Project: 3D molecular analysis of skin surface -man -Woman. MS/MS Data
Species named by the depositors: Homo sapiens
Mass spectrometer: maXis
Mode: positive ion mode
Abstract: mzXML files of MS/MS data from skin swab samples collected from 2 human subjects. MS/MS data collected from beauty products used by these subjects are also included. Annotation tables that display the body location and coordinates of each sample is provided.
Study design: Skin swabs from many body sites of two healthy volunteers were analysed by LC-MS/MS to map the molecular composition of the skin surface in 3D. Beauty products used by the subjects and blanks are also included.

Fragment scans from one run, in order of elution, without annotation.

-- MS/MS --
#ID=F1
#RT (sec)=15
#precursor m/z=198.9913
m/z (Th),height
98.101,64
98.972,69
110.005,62
111.012,75
126.990,66
147.933,66
151.034,73
156.022,92
156.955,75
158.970,67
159.998,75
161.960,64
176.009,75
179.087,58
182.031,55
191.036,86
192.044,66
197.098,100

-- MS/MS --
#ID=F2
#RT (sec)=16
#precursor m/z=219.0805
m/z (Th),height
99.045,49
114.960,36
118.080,47
130.051,40
130.999,40
136.020,62
150.014,51
157.045,38
159.991,36
160.034,44
161.030,36
169.019,66
174.014,48
175.034,43
177.968,46
190.057,67
191.036,50
200.043,100

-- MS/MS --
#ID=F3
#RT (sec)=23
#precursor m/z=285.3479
m/z (Th),height
97.102,82
135.005,78
139.109,93
161.057,98
168.011,91
170.907,73
171.076,100
179.116,58
195.175,71
205.204,78
221.062,31
235.972,87
247.244,64
283.128,82

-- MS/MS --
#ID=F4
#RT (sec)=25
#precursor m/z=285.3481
m/z (Th),height
106.904,100
116.038,59
130.072,70
139.110,67
149.138,86
185.155,67
191.184,56
193.062,76
218.940,52
225.268,91
243.138,44
247.245,52
250.960,64
276.009,8
283.158,68

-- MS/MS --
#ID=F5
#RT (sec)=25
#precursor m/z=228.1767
m/z (Th),height
113.959,40
129.949,37
141.962,38
142.971,35
145.050,48
167.074,58
171.939,58
171.967,43
177.050,44
180.980,46
182.980,77
183.020,53
185.993,35
186.199,37
186.960,100
189.954,51
192.979,39
208.912,61

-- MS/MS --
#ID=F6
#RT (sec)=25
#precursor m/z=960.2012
m/z (Th),height
123.939,100
338.236,61
365.115,57
373.774,64
387.108,80
524.887,66
613.956,43
669.370,59
694.480,48
705.921,87
721.955,49
763.862,54
767.280,51
793.919,51
806.594,43
811.869,54
835.826,71
957.952,39

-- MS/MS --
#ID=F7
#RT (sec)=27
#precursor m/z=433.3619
m/z (Th),height
183.007,35
228.120,100
229.118,31
230.971,11
246.816,36
248.906,32
252.816,26
277.959,26
311.187,30
331.062,28
341.027,29
361.074,29
362.952,27
381.227,31
384.934,22
395.986,27
396.838,36
413.251,25

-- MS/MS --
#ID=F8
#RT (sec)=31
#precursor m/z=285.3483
m/z (Th),height
97.065,56
107.087,82
112.991,57
130.062,58
135.126,68
145.103,63
177.170,63
179.026,60
186.974,57
187.167,58
193.126,100
193.996,53
198.160,71
224.984,51
226.075,68
227.135,64
228.114,54
244.954,57

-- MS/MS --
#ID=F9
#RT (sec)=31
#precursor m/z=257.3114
m/z (Th),height
103.075,100
133.081,55
139.046,66
149.123,63
176.977,63
182.090,61
182.950,15
195.169,38
195.208,62
195.918,52
218.840,37
221.189,56
223.087,44

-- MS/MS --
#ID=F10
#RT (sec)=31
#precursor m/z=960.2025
m/z (Th),height
474.822,69
474.917,59
585.122,48
590.612,96
592.160,69
683.846,81
728.841,22
748.405,52
750.519,100
773.986,69
782.840,74
795.983,50
831.868,76
854.300,63
881.840,65
958.014,56
958.094,30
958.137,43

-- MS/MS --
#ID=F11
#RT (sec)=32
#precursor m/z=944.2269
m/z (Th),height
226.862,54
255.904,75
492.733,56
544.267,70
616.819,97
622.038,100
665.879,54
692.819,77
693.825,67
705.820,59
718.852,56
722.142,61
727.150,57
728.309,72
757.786,69
787.791,67
809.778,64
833.297,61

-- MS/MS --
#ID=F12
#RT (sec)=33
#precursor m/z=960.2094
m/z (Th),height
241.797,74
312.913,38
478.758,12
555.631,12
635.961,67
770.403,81
809.869,100
835.918,33
865.930,48
921.987,79
943.950,55
950.067,55
